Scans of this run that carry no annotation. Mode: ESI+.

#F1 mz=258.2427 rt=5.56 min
ms2 = [
    (95.086, 100),
    (147.116, 58),
    (158.114, 41),
    (166.001, 32),
    (187.147, 82),
    (197.187, 45),
    (199.171, 64),
    (230.867, 37),
    (241.153, 58)
]

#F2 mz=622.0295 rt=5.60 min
ms2 = [
    (235.152, 4),
    (272.190, 5),
    (289.944, 4),
    (290.926, 7),
    (393.988, 7),
    (540.004, 12),
    (558.022, 6),
    (618.423, 5),
    (619.429, 28),
    (622.029, 100)
]

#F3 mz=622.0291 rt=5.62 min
ms2 = [
    (226.915, 5),
    (267.934, 5),
    (393.970, 5),
    (415.974, 4),
    (455.979, 6),
    (540.003, 6),
    (618.420, 22),
    (619.417, 30),
    (620.421, 9),
    (622.030, 100)
]

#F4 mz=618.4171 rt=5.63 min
ms2 = [
    (309.977, 2),
    (351.963, 2),
    (402.313, 3),
    (429.149, 2),
    (540.001, 5),
    (560.531, 2),
    (604.021, 2),
    (616.188, 3),
    (616.464, 3),
    (618.417, 100)
]

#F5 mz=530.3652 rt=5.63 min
ms2 = [
    (117.087, 5),
    (212.138, 6),
    (239.140, 5),
    (304.038, 5),
    (337.240, 5),
    (361.710, 8),
    (364.728, 8),
    (413.179, 5),
    (468.303, 6),
    (530.365, 100)
]

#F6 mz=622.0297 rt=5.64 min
ms2 = [
    (248.915, 5),
    (331.951, 5),
    (393.960, 5),
    (455.981, 5),
    (477.982, 6),
    (540.003, 9),
    (618.414, 13),
    (619.422, 21),
    (620.412, 5),
    (622.028, 100)
]

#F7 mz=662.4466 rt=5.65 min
ms2 = [
    (133.088, 7),
    (177.115, 5),
    (328.094, 5),
    (345.170, 7),
    (399.183, 6),
    (403.285, 6),
    (518.173, 5),
    (592.840, 5),
    (660.515, 9),
    (662.442, 100)
]

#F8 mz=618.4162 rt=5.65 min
ms2 = [
    (191.110, 8),
    (289.942, 7),
    (393.976, 7),
    (416.267, 7),
    (471.536, 10),
    (539.996, 7),
    (613.325, 7),
    (616.175, 7),
    (616.463, 10),
    (618.419, 100)
]

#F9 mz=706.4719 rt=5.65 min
ms2 = [
    (89.060, 12),
    (206.060, 9),
    (245.938, 9),
    (256.109, 9),
    (341.077, 8),
    (402.192, 9),
    (482.236, 11),
    (670.320, 9),
    (686.407, 10),
    (706.471, 100)
]

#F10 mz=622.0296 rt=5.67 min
ms2 = [
    (248.921, 6),
    (309.004, 4),
    (393.966, 8),
    (413.981, 3),
    (540.005, 7),
    (558.023, 3),
    (568.493, 3),
    (618.419, 5),
    (619.427, 10),
    (622.028, 100)
]

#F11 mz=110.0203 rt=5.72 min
ms2 = [
    (89.507, 17),
    (98.511, 100)
]

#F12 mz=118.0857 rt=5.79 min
ms2 = [
    (113.962, 7),
    (118.086, 100)
]

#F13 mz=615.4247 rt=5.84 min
ms2 = [
    (297.203, 57),
    (298.208, 8),
    (338.233, 4),
    (341.206, 100),
    (342.211, 18),
    (382.233, 7)
]

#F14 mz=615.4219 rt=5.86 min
ms2 = [
    (133.089, 19),
    (230.045, 16),
    (297.205, 65),
    (307.220, 15),
    (338.225, 14),
    (339.114, 16),
    (341.212, 100),
    (342.209, 25),
    (415.254, 20),
    (498.141, 16)
]

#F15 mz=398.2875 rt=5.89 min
ms2 = [
    (151.095, 41),
    (193.080, 27),
    (296.299, 23),
    (299.163, 25),
    (316.239, 31),
    (319.289, 100),
    (338.651, 25),
    (339.144, 27),
    (379.312, 65),
    (398.289, 81)
]

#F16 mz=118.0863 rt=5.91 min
ms2 = [
    (117.958, 10),
    (118.087, 100)
]

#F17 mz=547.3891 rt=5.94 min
ms2 = [
    (133.087, 7),
    (219.101, 6),
    (228.120, 100),
    (254.154, 6),
    (295.323, 5),
    (333.305, 5),
    (434.270, 5),
    (468.390, 17),
    (544.344, 7),
    (547.386, 21)
]

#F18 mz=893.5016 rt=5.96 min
ms2 = [
    (455.338, 5),
    (474.344, 3),
    (575.219, 3),
    (575.279, 100),
    (576.288, 24),
    (577.283, 12)
]

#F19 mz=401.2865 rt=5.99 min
ms2 = [
    (82.944, 8),
    (173.134, 7),
    (225.117, 12),
    (248.174, 8),
    (250.891, 6),
    (296.300, 7),
    (341.204, 6),
    (341.256, 6),
    (365.327, 7),
    (401.282, 100)
]

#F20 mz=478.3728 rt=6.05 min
ms2 = [
    (238.142, 10),
    (240.231, 100),
    (241.234, 43),
    (331.187, 10),
    (355.287, 8),
    (399.309, 47),
    (400.307, 16),
    (434.343, 12),
    (475.186, 9),
    (478.371, 53)
]

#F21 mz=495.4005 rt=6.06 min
ms2 = [
    (212.236, 3),
    (228.118, 5),
    (240.232, 17),
    (254.248, 100),
    (255.252, 18),
    (448.364, 3),
    (478.372, 19),
    (479.378, 7),
    (492.387, 9),
    (493.394, 13)
]

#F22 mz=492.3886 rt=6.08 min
ms2 = [
    (254.246, 100),
    (255.251, 19),
    (448.375, 3),
    (492.390, 19)
]

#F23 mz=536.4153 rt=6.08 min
ms2 = [
    (205.103, 6),
    (254.246, 100),
    (255.251, 30),
    (492.393, 15),
    (493.339, 6),
    (493.393, 9),
    (495.229, 7),
    (495.362, 8),
    (517.345, 6),
    (536.413, 24)
]

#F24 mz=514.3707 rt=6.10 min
ms2 = [
    (187.140, 9),
    (189.165, 10),
    (228.120, 7),
    (411.317, 10),
    (439.321, 8),
    (457.216, 12),
    (457.333, 19),
    (471.346, 28),
    (499.333, 7),
    (514.368, 100)
]

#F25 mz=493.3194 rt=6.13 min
ms2 = [
    (205.013, 13),
    (254.247, 10),
    (257.178, 12),
    (302.196, 9),
    (345.227, 11),
    (373.205, 16),
    (446.322, 10),
    (451.204, 29),
    (453.160, 22),
    (493.313, 100)
]

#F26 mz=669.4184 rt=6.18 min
ms2 = [
    (371.164, 5),
    (385.293, 7),
    (465.238, 6),
    (487.357, 5),
    (575.405, 26),
    (576.431, 6),
    (650.399, 4),
    (666.470, 4),
    (666.930, 5),
    (669.416, 100)
]

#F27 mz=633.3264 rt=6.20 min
ms2 = [
    (89.061, 5),
    (339.152, 13),
    (340.162, 3),
    (487.345, 3),
    (510.444, 3),
    (553.375, 4),
    (553.431, 4),
    (554.434, 4),
    (630.480, 7),
    (633.326, 100)
]

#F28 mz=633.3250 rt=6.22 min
ms2 = [
    (165.084, 2),
    (239.078, 3),
    (339.156, 5),
    (490.920, 2),
    (510.431, 3),
    (511.430, 3),
    (513.369, 6),
    (514.375, 9),
    (553.426, 4),
    (633.323, 100)
]

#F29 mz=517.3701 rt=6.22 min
ms2 = [
    (101.058, 5),
    (133.084, 5),
    (183.207, 5),
    (227.198, 27),
    (239.142, 8),
    (421.353, 15),
    (438.376, 10),
    (477.334, 5),
    (496.268, 5),
    (517.370, 100)
]

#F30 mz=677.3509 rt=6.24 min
ms2 = [
    (199.111, 3),
    (244.004, 3),
    (325.209, 3),
    (343.233, 2),
    (381.212, 3),
    (557.404, 13),
    (558.414, 6),
    (577.412, 2),
    (675.487, 3),
    (677.348, 100)
]

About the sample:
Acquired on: maXis
Preparation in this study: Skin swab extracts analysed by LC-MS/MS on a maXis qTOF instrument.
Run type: pooled QC
Dataset: skin swabs
